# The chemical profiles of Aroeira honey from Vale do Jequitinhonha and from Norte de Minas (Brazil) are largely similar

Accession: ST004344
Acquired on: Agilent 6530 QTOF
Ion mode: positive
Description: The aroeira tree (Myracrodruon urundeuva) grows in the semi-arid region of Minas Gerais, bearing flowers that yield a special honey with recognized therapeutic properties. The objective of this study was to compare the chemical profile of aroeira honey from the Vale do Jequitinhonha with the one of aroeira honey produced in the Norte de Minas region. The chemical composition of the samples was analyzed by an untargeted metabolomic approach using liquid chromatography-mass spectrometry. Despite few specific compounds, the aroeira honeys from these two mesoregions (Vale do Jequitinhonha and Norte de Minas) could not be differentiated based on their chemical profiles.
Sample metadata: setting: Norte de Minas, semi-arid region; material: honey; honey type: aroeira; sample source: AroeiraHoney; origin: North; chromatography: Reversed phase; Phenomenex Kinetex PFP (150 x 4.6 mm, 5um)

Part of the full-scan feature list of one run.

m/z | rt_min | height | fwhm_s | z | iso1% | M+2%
261.044 | 11.90 | 1.5e3 | 24 | - | - | -
313.176 | 11.90 | 1.3e3 | 13 | - | - | -
221.116 | 11.90 | 1.2e3 | 4 | - | - | -
924.017 | 11.90 | 1.2e3 | 15 | - | - | -
379.278 | 11.90 | 1.2e3 | 8 | - | - | -
136.076 | 11.90 | 1.1e3 | 17 | - | - | -
329.172 | 11.91 | 3.7e3 | 12 | - | - | -
201.018 | 11.91 | 1.4e3 | 6 | - | - | -
441.802 | 11.91 | 1.4e3 | 27 | - | - | -
167.035 | 11.91 | 1.3e3 | 15 | - | - | -
223.096 | 11.91 | 1.1e3 | 8 | - | - | -
579.292 | 11.91 | 1.1e3 | 7 | - | - | -
186.148 | 11.92 | 1.4e3 | 5 | - | - | -
455.183 | 11.92 | 1.3e3 | 7 | - | - | -
307.149 | 11.92 | 1.2e3 | 4 | - | - | -
447.794 | 11.92 | 1.1e3 | 18 | - | - | -
251.124 | 11.92 | 1.1e3 | 6 | - | - | -
153.136 | 11.92 | 9.6e2 | 7 | - | - | -
393.298 | 11.93 | 2.8e3 | 20 | - | - | -
414.270 | 11.93 | 2.3e3 | 43 | - | - | -
268.066 | 11.93 | 2.1e3 | 10 | - | - | -
337.121 | 11.93 | 1.3e3 | 5 | - | - | -
294.132 | 11.93 | 1.1e3 | 5 | - | - | -
228.066 | 11.93 | 9.2e2 | 3 | - | - | -
405.246 | 11.93 | 2.8e3 | 9 | - | - | -
441.173 | 11.93 | 1.8e3 | 4 | - | - | -
331.106 | 11.93 | 1.4e3 | 8 | - | - | -
119.086 | 11.93 | 1.3e3 | 18 | - | - | -
305.157 | 11.93 | 1.1e3 | 4 | - | - | -
369.148 | 11.93 | 1.1e3 | 7 | - | - | -
116.976 | 11.93 | 1.1e3 | 9 | - | - | -
325.123 | 11.94 | 2.0e3 | 9 | - | - | -
365.112 | 11.94 | 1.8e3 | 8 | - | - | -
114.092 | 11.94 | 1.3e3 | 20 | - | - | -
233.073 | 11.94 | 1.2e3 | 9 | - | - | -
249.042 | 11.94 | 1.1e3 | 7 | - | - | -
273.221 | 11.94 | 1.1e3 | 12 | - | - | -
361.099 | 11.94 | 1.1e3 | 13 | - | - | -
369.153 | 11.94 | 1.1e3 | 8 | - | - | -
249.109 | 11.95 | 3.4e3 | 3 | - | - | -
